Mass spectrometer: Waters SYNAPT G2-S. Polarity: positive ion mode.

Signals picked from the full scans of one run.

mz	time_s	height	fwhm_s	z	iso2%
263.198	514	1.1e3	16	-	-
126.961	514	9.7e2	61	-	-
213.110	514	4.5e2	20	-	-
365.230	514	4.2e2	41	-	-
239.088	514	3.4e2	44	-	-
119.089	514	2.9e2	28	-	-
161.096	514	2.4e2	24	-	-
333.150	514	2.1e2	59	-	-
125.092	514	2.1e2	33	-	-
145.102	514	1.8e2	48	-	-
293.208	518	5.9e2	24	-	-
133.975	518	4.2e2	104	-	-
429.236	518	3.7e2	69	-	-
200.862	518	2.7e2	56	-	-
140.976	518	2.2e2	28	-	-
117.960	522	1.0e3	161	-	-
105.034	522	5.8e2	32	-	-
273.168	522	4.5e2	76	-	-
100.014	522	2.4e2	56	-	-
116.971	522	2.3e2	25	-	-
229.157	522	1.9e2	44	-	-
377.210	526	1.2e3	12	-	-
317.209	526	1.1e3	16	-	-
279.194	526	3.6e2	32	-	-
235.205	526	3.1e2	80	-	-
277.215	531	1.1e3	28	-	-
318.120	531	6.4e2	16	-	-
293.210	531	4.4e2	32	-	-
220.113	531	3.9e2	92	-	-
581.333	531	3.5e2	21	-	-
350.255	531	3.1e2	25	-	-
135.971	531	2.2e2	84	-	-
293.173	531	2.1e2	36	-	-
100.511	534	8.5e2	80	-	-
133.064	539	1.6e3	124	-	-
156.043	539	9.6e2	36	-	-
665.302	539	2.1e2	40	-	-
231.122	539	1.8e2	32	-	-
145.105	542	2.7e2	23	-	-
291.230	546	1.1e3	20	-	-
220.110	546	4.9e2	56	-	-
663.469	546	3.4e2	28	-	-
619.438	551	1.6e3	21	-	-
391.225	551	8.2e2	13	-	-
254.249	551	7.1e2	23	-	-
551.433	551	6.6e2	20	-	-
243.884	551	5.1e2	140	-	-
347.198	551	4.1e2	20	-	-
327.100	554	1.2e3	17	-	-
321.240	554	1.2e3	23	-	-
343.131	554	9.4e2	33	-	-
399.214	554	9.1e2	21	-	-
349.235	554	5.1e2	36	-	-
132.057	554	3.1e2	73	-	-
313.214	559	1.4e3	25	-	-
174.091	559	5.8e2	32	-	-
280.098	559	3.0e2	45	-	-
305.246	562	1.2e3	20	-	-
623.375	562	9.5e2	32	-	-
220.112	562	8.9e2	65	-	-
307.224	562	6.3e2	17	-	-
441.295	562	5.6e2	50	-	-
193.133	562	4.1e2	144	-	-
152.023	562	3.9e2	117	-	-
533.218	562	3.5e2	65	-	-
419.279	562	3.4e2	24	-	-
491.295	562	3.4e2	37	-	-
329.212	562	2.7e2	44	-	-
385.293	567	1.4e3	28	-	-
374.304	567	9.5e2	20	-	-
622.471	567	8.3e2	20	-	-
333.149	567	8.1e2	57	-	-
230.248	567	6.8e2	235	-	-
398.241	567	5.2e2	57	-	-
104.071	567	5.0e2	93	-	-
427.210	567	4.8e2	37	-	-
443.183	567	4.1e2	25	-	-
258.822	567	3.4e2	52	-	-
128.955	567	2.7e2	40	-	-
229.156	567	2.4e2	20	-	-
443.334	571	1.8e3	28	-	-
405.173	571	1.1e3	173	-	-
319.260	571	1.0e3	17	-	-
236.168	571	8.9e2	116	-	-
467.296	571	7.0e2	12	-	-
445.167	571	7.0e2	28	-	-
664.514	571	6.8e2	28	-	-
284.814	571	6.1e2	60	-	-
577.247	571	4.6e2	37	-	-
369.261	571	4.6e2	32	-	-
121.040	571	3.6e2	109	-	-
245.137	571	3.5e2	104	-	-
160.098	571	3.4e2	32	-	-
566.887	571	3.2e2	132	-	-
751.506	571	3.0e2	32	-	-
362.763	571	3.0e2	48	-	-
274.797	571	2.3e2	28	-	-
359.208	571	2.2e2	41	-	-
216.129	574	4.6e2	28	-	-
421.233	574	4.1e2	76	-	-
185.890	574	3.9e2	53	-	-
153.114	574	3.6e2	33	-	-
302.079	574	3.1e2	73	-	-
141.067	574	3.0e2	20	-	-
531.386	579	1.4e3	12	-	-
261.110	579	1.1e3	161	-	-
148.113	579	9.0e2	56	-	-
449.199	579	5.8e2	89	-	-
300.788	579	5.5e2	48	-	-
318.124	579	4.7e2	140	-	-
285.131	579	4.5e2	60	-	-
339.254	579	4.1e2	33	-	-
178.123	579	4.1e2	112	-	-
489.195	579	3.8e2	32	-	-
621.278	579	3.5e2	20	-	-
327.382	579	3.3e2	57	-	-
631.276	579	2.9e2	68	-	-
172.097	579	2.2e2	36	-	-
122.072	579	2.1e2	35	-	-
216.837	582	1.3e3	73	-	-
199.181	582	1.2e3	52	-	-
265.253	582	9.9e2	28	-	-
252.877	582	7.2e2	61	-	-
136.022	582	6.0e2	84	-	-
559.381	582	5.9e2	17	-	-
232.811	582	5.6e2	64	-	-
343.171	582	5.4e2	32	-	-
352.806	582	5.3e2	40	-	-
515.355	582	4.9e2	25	-	-
320.863	582	4.5e2	37	-	-
289.154	582	4.5e2	126	-	-
587.253	582	4.2e2	41	-	-
231.122	582	4.1e2	33	-	-
284.294	582	4.0e2	28	-	-
277.105	582	3.2e2	28	-	-
582.854	582	2.6e2	28	-	-
427.303	587	9.8e2	21	-	-
224.030	587	6.6e2	76	-	-
229.069	587	5.8e2	96	-	-
301.165	587	5.7e2	53	-	-
303.105	587	5.4e2	28	-	-
126.067	587	2.4e2	48	-	-
361.147	591	1.7e3	249	1	-
360.244	591	1.2e3	140	-	-
341.245	591	1.2e3	20	-	-
166.085	591	9.4e2	113	-	-
353.265	591	7.4e2	20	-	-
215.089	591	6.4e2	49	-	-
471.330	591	6.0e2	16	-	-
239.089	591	5.1e2	132	-	-
151.087	591	4.5e2	147	-	-
401.142	591	4.4e2	60	-	-
118.066	591	4.3e2	108	-	-
420.884	591	3.9e2	53	-	-
357.117	591	3.3e2	80	-	-
665.300	591	3.3e2	37	-	-
637.246	591	3.3e2	93	-	-
294.939	591	3.2e2	112	-	-
195.123	591	3.2e2	48	-	-
207.125	591	2.8e2	73	-	-
359.202	591	2.7e2	36	-	-
138.056	591	2.6e2	65	-	-
681.275	591	2.1e2	40	-	-
383.276	595	9.1e2	36	-	-
247.167	595	6.4e2	73	-	-
382.317	595	5.7e2	53	-	-
352.812	595	5.1e2	48	-	-
284.824	595	4.8e2	81	-	-
187.095	595	4.6e2	199	-	-
350.252	595	4.3e2	53	-	-
556.772	595	3.5e2	48	-	-
549.194	595	3.5e2	84	-	-
100.076	595	3.4e2	32	-	-
135.004	595	3.2e2	53	-	-
559.095	595	3.1e2	88	-	-
190.134	595	3.1e2	199	-	-
124.076	595	3.0e2	112	-	-
259.152	595	2.4e2	25	-	-
114.067	599	1.2e3	112	-	-
243.121	599	1.1e3	145	-	-
176.119	599	8.3e2	36	-	-
268.851	599	7.4e2	68	-	-
289.126	599	7.2e2	84	-	-
336.837	599	7.0e2	40	-	-
478.831	599	5.8e2	28	-	-
640.730	599	4.3e2	33	-	-
621.271	599	3.9e2	25	-	-
572.741	599	3.4e2	32	-	-
293.173	599	3.1e2	32	-	-
190.109	599	3.0e2	97	-	-
179.130	599	2.9e2	33	-	-
174.091	599	2.4e2	32	-	-
187.127	602	1.5e3	149	-	-
261.131	602	1.1e3	121	-	-
377.209	602	1.1e3	12	-	-
201.074	602	1.1e3	172	-	-
185.115	602	7.6e2	119	-	-
216.923	602	5.4e2	73	-	-
151.124	602	5.1e2	76	-	-
472.810	602	4.9e2	65	-	-
